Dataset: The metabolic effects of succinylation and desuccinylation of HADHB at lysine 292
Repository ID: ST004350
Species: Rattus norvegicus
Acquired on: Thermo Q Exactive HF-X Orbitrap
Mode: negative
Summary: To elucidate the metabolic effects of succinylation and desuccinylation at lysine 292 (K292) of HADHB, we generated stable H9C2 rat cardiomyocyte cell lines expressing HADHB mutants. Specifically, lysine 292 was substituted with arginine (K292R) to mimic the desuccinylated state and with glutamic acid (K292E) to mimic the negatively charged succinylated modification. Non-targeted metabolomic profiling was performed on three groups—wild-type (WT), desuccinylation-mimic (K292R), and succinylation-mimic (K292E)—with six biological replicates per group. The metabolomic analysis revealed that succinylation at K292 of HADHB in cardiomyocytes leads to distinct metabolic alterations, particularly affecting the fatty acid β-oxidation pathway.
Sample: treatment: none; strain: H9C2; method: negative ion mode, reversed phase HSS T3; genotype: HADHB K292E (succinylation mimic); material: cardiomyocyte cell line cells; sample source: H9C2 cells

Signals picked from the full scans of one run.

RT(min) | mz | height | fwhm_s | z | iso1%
1.12 | 240.9765 | 4.6e6 | 7 | - | -
1.12 | 153.8677 | 2.8e6 | 10 | - | -
1.12 | 196.9497 | 2.0e6 | 3 | - | -
1.12 | 229.0109 | 1.8e6 | 5 | - | -
1.14 | 156.9899 | 4.6e6 | 58 | - | -
1.14 | 168.9901 | 3.5e6 | 3 | - | -
1.14 | 97.9581 | 3.3e6 | 3 | - | -
1.14 | 136.8908 | 3.2e6 | 6 | - | -
1.14 | 308.9779 | 3.1e6 | 4 | - | -
1.14 | 116.0342 | 2.4e6 | 6 | - | -
1.14 | 80.9620 | 2.3e6 | 8 | - | -
1.14 | 240.4842 | 2.3e6 | 4 | - | -
1.14 | 308.0987 | 2.1e6 | 9 | - | -
1.14 | 185.0209 | 2.0e6 | 13 | - | -
1.14 | 243.0261 | 2.0e6 | 5 | - | -
1.14 | 166.0499 | 1.9e6 | 7 | - | -
1.14 | 184.0195 | 1.9e6 | 4 | - | -
1.14 | 106.5042 | 1.3e6 | 3 | - | -
1.15 | 187.0003 | 5.9e6 | 4 | - | -
1.15 | 481.9757 | 5.9e6 | 4 | - | -
1.15 | 216.0433 | 5.1e6 | 4 | - | -
1.15 | 166.0171 | 4.5e6 | 4 | - | -
1.15 | 257.0427 | 4.4e6 | 4 | - | -
1.15 | 122.0237 | 3.9e6 | 4 | - | -
1.15 | 115.0026 | 3.8e6 | 12 | - | -
1.15 | 341.0379 | 3.4e6 | 3 | - | -
1.15 | 709.1191 | 3.3e6 | 3 | - | -
1.15 | 146.0268 | 3.2e6 | 3 | - | -
1.15 | 482.9601 | 3.1e6 | 4 | - | -
1.15 | 698.0799 | 2.8e6 | 3 | - | -
1.15 | 76.5181 | 2.5e6 | 3 | - | -
1.15 | 174.0399 | 2.4e6 | 6 | - | -
1.15 | 164.0110 | 2.4e6 | 4 | - | -
1.15 | 110.9747 | 2.3e6 | 5 | - | -
1.15 | 167.0205 | 2.3e6 | 3 | - | -
1.15 | 126.9969 | 1.9e6 | 5 | - | -
1.15 | 79.9562 | 1.6e6 | 4 | - | -
1.16 | 545.9802 | 4.0e6 | 4 | - | -
1.16 | 147.0286 | 3.7e6 | 4 | - | -
1.16 | 118.0287 | 3.3e6 | 4 | - | -
1.16 | 117.9276 | 2.2e6 | 13 | - | -
1.16 | 289.0671 | 2.1e6 | 4 | - | -
1.16 | 300.0250 | 2.1e6 | 4 | - | -
1.16 | 154.9177 | 1.8e6 | 11 | - | -
1.17 | 238.0250 | 2.2e6 | 4 | - | -
1.17 | 160.0604 | 1.8e6 | 12 | - | -
1.19 | 439.0233 | 2.0e6 | 7 | - | -
1.20 | 228.0634 | 4.2e6 | 8 | - | -
1.20 | 270.8450 | 2.6e6 | 7 | - | -
1.20 | 345.9637 | 2.0e6 | 4 | - | -
1.20 | 104.0341 | 1.3e6 | 8 | - | -
1.20 | 152.8828 | 1.2e6 | 7 | - | -
1.20 | 407.9637 | 1.2e6 | 4 | - | -
1.20 | 190.0711 | 1.1e6 | 4 | - | -
1.20 | 280.0598 | 9.4e5 | 3 | - | -
1.21 | 136.1238 | 5.1e6 | 7 | - | -
1.21 | 235.1071 | 4.3e6 | 7 | - | -
1.21 | 396.8425 | 2.2e6 | 6 | - | -
1.21 | 514.8008 | 2.1e6 | 9 | - | -
1.21 | 221.0659 | 1.8e6 | 15 | - | -
1.21 | 173.1069 | 1.8e6 | 6 | - | -
1.21 | 150.8854 | 1.3e6 | 17 | - | -
1.21 | 138.1276 | 1.3e6 | 4 | - | -
1.21 | 154.9346 | 1.3e6 | 3 | - | -
1.21 | 297.2503 | 1.1e6 | 3 | - | -
1.21 | 474.7853 | 9.7e5 | 10 | - | -
1.21 | 149.0457 | 9.1e5 | 38 | - | -
1.22 | 250.0463 | 5.7e6 | 5 | - | -
1.22 | 195.0885 | 5.2e6 | 5 | - | -
1.22 | 257.0898 | 3.7e6 | 6 | - | -
1.22 | 219.1335 | 3.5e6 | 13 | - | -
1.22 | 290.2069 | 3.0e6 | 4 | - | -
1.22 | 272.8419 | 2.6e6 | 5 | - | -
1.22 | 321.1224 | 2.0e6 | 4 | - | -
1.22 | 392.8005 | 1.7e6 | 5 | - | -
1.22 | 390.8021 | 1.5e6 | 10 | - | -
1.22 | 330.8002 | 1.3e6 | 7 | - | -
1.22 | 328.8033 | 9.5e5 | 13 | - | -
1.24 | 188.0452 | 4.5e6 | 11 | - | -
1.24 | 190.0421 | 2.0e6 | 4 | - | -
1.24 | 164.8351 | 1.9e6 | 13 | - | -
1.24 | 197.0857 | 1.6e6 | 4 | - | -
1.24 | 454.8009 | 1.1e6 | 13 | - | -
1.24 | 242.1001 | 1.0e6 | 4 | - | -
1.24 | 102.0265 | 7.9e5 | 28 | - | -
1.24 | 370.0055 | 7.8e5 | 11 | - | -
1.25 | 263.0434 | 2.8e6 | 8 | - | -
1.25 | 448.0046 | 2.2e6 | 14 | - | -
1.25 | 146.9820 | 1.6e6 | 9 | - | -
1.25 | 96.9532 | 7.6e5 | 4 | - | -
1.26 | 318.0607 | 1.5e6 | 5 | - | -
1.26 | 208.9824 | 1.2e6 | 10 | - | -
1.26 | 118.0216 | 7.8e5 | 12 | - | -
1.26 | 96.9862 | 7.4e5 | 27 | - | -
1.26 | 106.5044 | 5.2e5 | 4 | - | -
1.27 | 171.0266 | 1.5e6 | 10 | - | -
1.27 | 289.5103 | 1.2e6 | 5 | - | -
1.27 | 315.0029 | 9.5e5 | 6 | - | -
1.27 | 112.0392 | 9.1e5 | 15 | - | -
1.27 | 191.0086 | 6.4e5 | 4 | - | -
